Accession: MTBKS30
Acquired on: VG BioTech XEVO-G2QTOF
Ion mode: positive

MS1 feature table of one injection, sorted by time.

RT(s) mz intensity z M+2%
3 118.945 4.3e2 - -
3 143.956 3.6e2 - -
5 158.003 4.5e2 - -
5 142.960 3.2e2 - -
6 159.967 4.0e2 - -
7 159.962 3.6e2 - -
7 145.930 3.2e2 - -
7 158.003 4.9e2 - -
7 117.935 3.4e2 - -
8 163.941 4.3e2 - -
8 96.962 3.5e2 - -
8 97.967 3.0e2 - -
9 97.967 3.0e2 - -
11 159.970 3.3e2 - -
12 163.940 4.4e2 - -
14 163.939 4.2e2 - -
14 159.967 4.4e2 - -
15 130.008 3.5e2 - -
15 159.970 3.1e2 - -
16 145.930 3.8e2 - -
16 159.966 3.6e2 - -
16 159.971 3.1e2 - -
17 182.988 3.1e2 - -
17 184.986 2.9e2 - -
17 97.968 3.0e2 - -
17 130.006 3.0e2 - -
17 113.961 3.8e2 - -
18 159.966 4.5e2 - -
19 145.931 3.2e2 - -
19 118.942 4.5e2 - -
19 159.971 3.0e2 - -
19 142.958 3.1e2 - -
20 158.002 4.9e2 - -
20 145.928 3.3e2 - -
21 158.005 3.2e2 - -
21 130.009 3.2e2 - -
21 163.940 4.8e2 - -
22 143.958 3.5e2 - -
22 159.964 3.2e2 - -
22 182.982 4.0e2 - -
22 128.950 7.7e2 - -
22 159.968 3.9e2 - -
23 135.945 7.7e2 - -
23 158.003 4.9e2 - -
23 159.966 4.2e2 - -
25 113.960 3.3e2 - -
25 163.940 5.8e2 - -
26 128.945 3.0e2 - -
27 142.959 2.9e2 - -
27 159.966 3.9e2 - -
28 163.939 4.2e2 - -
28 97.968 3.0e2 - -
31 118.940 3.7e2 - -
31 117.934 3.5e2 - -
31 118.944 3.7e2 - -
32 158.002 5.2e2 - -
32 130.008 3.2e2 - -
35 143.959 3.4e2 - -
37 163.943 3.1e2 - -
37 159.968 3.9e2 - -
37 186.954 5.8e2 - -
37 117.934 3.1e2 - -
37 158.002 4.2e2 - -
38 163.939 3.8e2 - -
38 135.943 6.5e2 - -
40 158.002 3.6e2 - -
40 159.966 3.7e2 - -
40 118.943 3.1e2 - -
40 128.950 7.9e2 1 -
41 182.987 4.6e2 - -
41 159.969 3.7e2 - -
43 203.969 5.5e2 - -
43 255.940 4.4e2 - -
43 73.534 3.4e2 - -
43 315.952 4.5e2 - -
43 524.908 4.6e2 - -
43 411.930 6.7e2 - -
44 496.909 6.0e2 - -
44 107.000 5.6e2 - -
44 450.908 5.1e2 - -
44 287.962 3.9e2 - -
44 66.019 6.9e2 - -
44 411.915 4.6e2 - -
44 582.905 3.8e2 - -
44 643.891 5.5e2 - -
44 271.951 5.1e2 - -
44 415.874 3.8e2 - -
44 316.955 3.8e2 - -
44 272.943 4.6e2 - -
44 425.957 3.3e2 - -
44 107.003 3.0e2 - -
44 113.006 2.9e2 - -
44 611.893 8.3e2 - -
44 610.889 7.8e2 - -
44 413.924 5.6e2 - -
44 527.905 4.2e2 - -
44 813.848 3.1e2 - -
44 227.985 8.2e2 - -
44 386.924 7.9e2 - -
44 355.932 5.1e2 - -
44 337.969 3.6e2 - -
44 267.014 3.5e2 - -
44 756.862 3.2e2 - -
44 582.893 8.3e2 - -
44 585.893 5.9e2 1 -
44 228.968 4.9e2 - -
44 497.899 4.3e2 - -
44 315.957 4.0e2 - -
44 423.955 3.7e2 - -
45 497.909 7.1e2 - -
45 242.997 5.2e2 - -
45 414.921 4.6e2 - -
45 468.910 4.4e2 - -
45 870.830 3.3e2 - -
45 414.868 3.3e2 - -
45 470.903 3.1e2 - -
45 87.993 8.3e2 - -
45 643.872 7.0e2 - -
45 613.891 6.6e2 - -
45 106.004 6.0e2 - -
45 157.015 5.8e2 - -
45 453.906 5.3e2 - -
45 158.012 5.0e2 - -
45 316.950 4.6e2 - -
45 94.545 4.2e2 - -
45 266.016 3.5e2 - -
45 752.863 3.3e2 - -
45 454.900 3.2e2 - -
45 841.831 3.1e2 1 -
45 611.889 8.2e2 - -
45 288.957 7.0e2 - -
45 204.969 6.7e2 - -
45 468.914 4.8e2 - -
45 287.960 4.8e2 - -
45 697.879 4.6e2 - -
45 185.957 4.5e2 - -
45 726.865 4.4e2 - -
45 186.957 4.0e2 - -
45 867.843 3.6e2 - -
45 583.910 3.5e2 - -
45 297.940 4.0e2 - -
45 612.886 8.3e2 - -
45 451.904 6.4e2 - -
45 298.941 5.6e2 - -
45 755.867 4.7e2 - -
45 537.887 3.1e2 - -
45 612.878 7.3e2 - -
45 107.000 5.3e2 - -
45 337.963 3.5e2 - -
45 140.961 3.5e2 - -
45 726.880 3.1e2 - -
45 356.929 6.4e2 - -
45 528.904 5.6e2 - -
45 113.009 4.9e2 - -
45 869.845 4.6e2 1 -
45 538.893 4.5e2 - -
45 868.851 4.1e2 - -
45 469.913 3.9e2 - -
45 698.875 3.5e2 - -
45 127.022 3.4e2 - -
45 83.037 3.4e2 - -
45 583.893 7.1e2 - -
45 754.868 4.3e2 - -
45 123.039 4.2e2 - -
45 228.966 3.9e2 - -
45 297.944 3.7e2 - -
45 423.950 3.4e2 - -
45 753.858 3.3e2 2 -
45 107.002 5.2e2 - -
45 146.164 4.7e2 - -
45 287.963 4.4e2 - -
45 610.873 4.2e2 - -
45 255.939 3.1e2 - -
45 453.890 3.0e2 - -
46 271.949 7.2e2 - -
46 614.883 5.8e2 - -
46 240.951 5.6e2 - -
46 355.936 4.7e2 - -
46 100.024 4.4e2 - -
46 83.038 3.3e2 - -
46 146.167 4.7e2 - -
46 157.018 4.7e2 - -
46 470.908 4.2e2 - -
46 415.867 4.2e2 - -
46 185.962 6.0e2 - -
46 298.937 3.7e2 - -
46 158.961 3.2e2 - -
46 227.989 5.3e2 - -
46 296.937 4.5e2 - -
46 296.949 4.3e2 - -
46 413.872 5.4e2 - -
46 643.888 4.8e2 1 -
46 527.898 3.6e2 - -
46 149.953 3.4e2 - -
46 385.933 7.2e2 - -
46 158.009 3.7e2 - -
46 158.957 3.1e2 - -
46 220.980 5.2e2 - -
46 526.896 5.1e2 - -
46 68.984 3.8e2 - -
46 524.912 3.6e2 - -
46 94.546 3.3e2 - -
47 204.971 3.4e2 - -
47 288.962 3.1e2 - -
47 434.848 7.2e2 - -
47 351.887 5.4e2 - -
47 436.873 3.2e2 - -
47 352.886 6.4e2 - -
47 522.819 3.3e2 - -
47 604.758 2.9e2 - -
47 688.732 3.9e2 - -
47 351.880 3.1e2 - -
47 434.855 4.2e2 - -
47 604.785 3.5e2 - -
47 112.008 4.4e2 - -
47 492.781 3.0e2 - -
48 324.863 6.7e2 - -
48 574.761 2.9e2 - -
48 740.683 4.9e2 1 80
48 824.624 4.9e2 - -
48 826.640 3.9e2 - -
48 910.587 3.7e2 - -
48 740.659 3.4e2 - -
48 1246.453 3.2e2 - -
48 1020.527 3.5e2 1 -
48 994.551 4.1e2 1 -
48 979.549 3.5e2 - -
48 1078.508 3.5e2 1 -
48 908.601 4.2e2 - -
48 1062.510 3.4e2 1 61
48 978.555 3.1e2 - -
48 1091.496 3.1e2 - -
49 1005.528 6.5e2 - -
49 1231.434 3.6e2 1 -
49 1425.315 3.0e2 1 -
49 545.735 6.2e2 - -
49 1173.432 5.6e2 - -
49 322.871 5.6e2 - -
49 1131.449 8.1e2 - -
49 1175.450 7.8e2 - -
49 461.772 4.0e2 - -
49 920.568 3.7e2 - -
49 1172.441 3.0e2 - -
49 920.552 5.8e2 - -
49 964.033 3.5e2 - -
49 1004.504 3.5e2 - -
49 404.821 3.3e2 - -
49 1299.384 7.2e2 - -
49 879.578 6.3e2 - -
49 1047.995 3.2e2 1 -
49 1215.916 3.1e2 1 -
49 1496.296 2.9e2 1 76
49 1468.286 8.1e2 - -
49 1218.419 7.3e2 - -
49 1302.381 6.3e2 1 -
49 210.883 5.5e2 - -
49 1386.315 4.6e2 - -
49 1175.419 4.4e2 - -
49 1006.015 3.9e2 1 -
49 1090.989 3.3e2 - -
49 1257.411 5.8e2 - -
49 1470.304 5.6e2 - -
49 545.725 5.2e2 - -
49 1302.405 4.7e2 - -
49 630.692 4.4e2 - -
49 1382.350 4.3e2 - -
49 526.753 4.2e2 - -
49 1215.389 3.8e2 - -
49 1091.977 3.3e2 2 -
49 922.061 3.1e2 1 -
49 1130.456 8.3e2 - -
49 1214.419 7.7e2 1 -
49 964.560 7.5e2 - -
49 1088.480 5.7e2 - -
49 1134.453 5.7e2 - -
49 1089.455 4.5e2 - -
49 1259.385 4.5e2 1 -
49 920.540 4.1e2 - -
49 1343.377 4.1e2 1 -
49 1174.417 3.3e2 2 -
49 1172.451 3.1e2 - -
50 1258.402 8.3e2 - -
50 1341.356 4.4e2 1 -
50 526.761 4.0e2 - -
50 1467.304 3.9e2 - -
50 1425.335 3.8e2 - -
50 1428.333 3.2e2 - -
50 1340.364 3.1e2 - -
50 1300.884 3.1e2 2 -
50 1300.358 6.3e2 - -
50 1469.300 5.4e2 - -
50 798.616 4.5e2 - -
50 923.555 4.3e2 - -
50 1007.010 3.2e2 2 -
50 1175.435 6.9e2 1 -
50 1004.519 4.8e2 - -
50 1257.428 3.9e2 - -
50 714.637 2.9e2 - -
50 880.600 6.6e2 - -
50 712.671 4.3e2 - -
50 123.928 3.2e2 - -
50 462.760 5.6e2 - -
50 433.847 4.7e2 - -
50 603.770 6.2e2 - -
50 251.032 5.1e2 - -
50 151.951 4.4e2 - -
50 267.921 3.2e2 - -
50 571.760 3.1e2 - -
50 333.895 6.5e2 - -
50 532.695 4.2e2 - -
50 351.880 3.0e2 - -
51 450.736 5.5e2 - -
51 583.761 5.0e2 - -
51 642.788 4.6e2 - -
51 319.872 3.1e2 - -
51 519.798 3.0e2 - -
51 390.912 8.2e2 - -
51 499.795 5.4e2 - -
51 558.830 3.7e2 - -
51 501.803 3.4e2 - -
51 251.036 3.7e2 - -
51 196.856 3.0e2 - -
51 282.817 7.1e2 - -
51 224.987 7.0e2 - -
51 195.977 6.4e2 - -
51 114.892 5.8e2 - -
51 177.095 4.2e2 - -
51 220.028 3.8e2 - -
51 323.845 5.4e2 - -
51 337.857 4.3e2 - -
51 212.087 3.7e2 - -
51 249.910 3.6e2 - -
51 222.028 6.0e2 - -
51 383.087 4.3e2 - -
51 380.062 3.8e2 - -
51 410.984 3.4e2 - -
51 140.071 6.5e2 - -
51 167.021 5.7e2 - -
51 342.106 5.1e2 - -
51 222.033 5.0e2 - -
51 88.039 4.6e2 - -
51 397.859 4.4e2 - -
51 124.076 3.9e2 - -
51 360.104 3.4e2 - -
51 125.059 6.5e2 - -
51 336.950 6.1e2 - -
51 286.138 5.2e2 - -
52 106.049 7.3e2 - -
52 263.927 4.0e2 - -
52 133.060 4.0e2 - -
52 394.971 4.6e2 - -
52 116.034 4.6e2 - -
52 187.026 3.4e2 - -
52 397.865 3.8e2 - -
52 81.034 4.4e2 - -
52 400.149 3.1e2 - -
52 309.061 2.9e2 - -
52 394.983 5.2e2 - -
52 373.031 4.2e2 - -
52 279.050 3.6e2 - -
52 335.075 3.4e2 - -
53 181.071 6.0e2 - -
53 399.147 4.9e2 - -
53 163.059 3.7e2 - -
53 159.074 3.8e2 - -
53 212.842 5.3e2 - -
53 134.079 4.4e2 - -
53 383.081 4.3e2 - -
53 176.093 6.1e2 - -
53 399.146 5.7e2 - -
53 159.077 4.1e2 - -
54 357.028 5.8e2 - -
54 285.013 5.5e2 - -
54 223.969 4.7e2 - -
54 261.032 3.2e2 - -
54 184.066 3.7e2 - -
54 143.081 3.6e2 - -
54 221.025 3.4e2 - -
54 100.075 3.1e2 - -
54 163.057 3.0e2 - -
54 285.016 4.1e2 - -
54 174.897 4.0e2 - -
54 335.074 3.6e2 - -
54 139.055 6.0e2 - -
54 173.025 3.5e2 - -
55 130.966 3.6e2 - -
55 174.891 5.0e2 - -
55 158.961 4.8e2 - -
55 128.951 3.4e2 - -
55 166.086 7.8e2 1 -
55 353.088 5.3e2 - -
55 120.080 4.4e2 - -
55 173.021 3.7e2 - -
55 202.952 5.5e2 - -
55 323.076 4.7e2 - -
55 302.024 3.5e2 - -
56 429.937 3.9e2 - -
56 335.978 4.9e2 - -
56 128.948 4.6e2 - -
56 517.008 3.2e2 - -
